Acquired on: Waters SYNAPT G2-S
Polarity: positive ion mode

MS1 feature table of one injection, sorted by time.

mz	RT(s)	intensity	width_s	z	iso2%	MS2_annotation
579.348	784	5.3e2	21	-	-
296.293	784	4.8e2	15	-	-
836.541	786	1.2e3	72	-	-
512.415	786	1.0e3	41	-	-
834.523	786	9.8e2	32	-	-
684.565	786	7.0e2	31	-	-
1151.706	786	5.2e2	49	-	-
846.631	786	5.2e2	34	-	-
688.509	786	4.6e2	19	-	-
885.707	786	4.4e2	21	-	-
251.047	788	8.7e2	31	-	-
911.547	788	8.0e2	25	-	-
684.573	788	5.6e2	56	-	-
285.334	790	3.3e3	46	-	-
465.358	790	1.2e3	36	-	-
600.468	790	7.2e2	19	-	-
761.593	790	5.4e2	27	-	-
648.504	790	5.4e2	59	-	-
350.254	790	5.2e2	15	-	-
613.519	790	4.9e2	70	-	-
611.348	792	7.8e3	17	1	9
633.331	792	2.1e3	19	1	-
363.311	792	1.4e3	19	-	-
513.371	792	1.2e3	13	-	-
308.295	792	1.0e3	70	-	-
479.372	792	1.0e3	88	-	-
531.406	792	7.6e2	90	-	-
647.502	792	7.6e2	51	-	-
407.336	792	7.4e2	53	-	-
536.503	792	6.5e2	53	-	-
391.339	792	5.7e2	11	-	-
631.494	792	5.4e2	27	-	-
319.285	792	4.6e2	36	-	-
925.544	796	1.6e3	32	-	-
615.500	796	1.0e3	25	-	-
468.389	796	7.6e2	29	-	-
491.374	796	7.1e2	21	-	-
357.275	796	6.5e2	98	-	-
752.586	796	6.4e2	58	1	-
531.408	796	6.0e2	29	-	-
641.514	796	5.9e2	67	-	-
819.595	796	5.9e2	51	-	-
835.589	796	5.5e2	49	1	-
859.517	796	5.0e2	30	-	-
925.502	796	4.8e2	25	-	-
642.527	796	4.6e2	15	-	-
650.524	796	4.4e2	19	-	-
468.383	798	9.8e2	25	-	-
943.698	798	9.2e2	59	-	-
561.486	798	8.6e2	31	-	-
885.547	800	4.6e3	122	-	-
871.659	800	6.7e2	40	-	-
621.276	800	5.0e2	25	-	-
626.521	802	4.9e3	111	-	-
360.362	802	2.4e3	17	1	-
817.581	802	5.7e2	57	-	-
927.738	802	4.8e2	19	-	-
926.692	802	4.7e2	21	-	-
746.562	802	4.6e2	19	-	-
1047.691	802	4.6e2	65	-	-
593.338	804	5.8e3	11	1	-
887.570	804	1.5e3	7	-	-
702.533	804	6.5e2	15	-	-
689.495	804	4.9e2	19	-	-
835.579	804	4.5e2	17	-	-
787.575	807	6.7e2	51	-	-
277.215	807	5.7e2	19	-	-
653.541	809	7.5e2	23	-	-
338.341	809	6.9e2	31	-	-
605.475	809	6.8e2	36	-	-
795.683	809	5.7e2	13	-	-
909.542	811	2.8e3	23	-	-
886.551	811	2.2e3	120	-	-
620.777	811	1.1e3	31	-	-
947.516	811	7.7e2	11	1	-
964.796	811	6.4e2	88	-	-
385.342	811	5.6e2	70	-	-
906.774	811	4.7e2	19	-	-
269.227	811	4.6e2	15	-	-
617.512	813	1.5e3	67	1	-
782.494	813	6.9e2	53	-	-
357.277	813	6.9e2	37	-	-
944.702	813	4.7e2	68	-	-
369.352	815	8.4e2	98	-	-
909.711	815	7.3e2	34	-	-
877.539	815	5.7e2	31	-	-
881.672	815	5.3e2	15	-	-
819.586	815	4.9e2	34	-	-
133.065	817	2.9e3	38	-	-
699.563	817	7.3e2	38	-	-
926.549	817	5.2e2	27	-	-
899.531	817	4.7e2	21	-	-
579.527	817	4.5e2	51	-	-
161.060	820	1.0e4	34	1	-	C10H9O2+
614.485	820	1.2e3	37	-	-
587.502	820	7.6e2	76	-	-
965.807	820	5.0e2	29	-	-
613.484	820	4.5e2	15	-	-
547.472	822	8.8e2	50	-	-
441.321	822	5.1e2	31	-	-
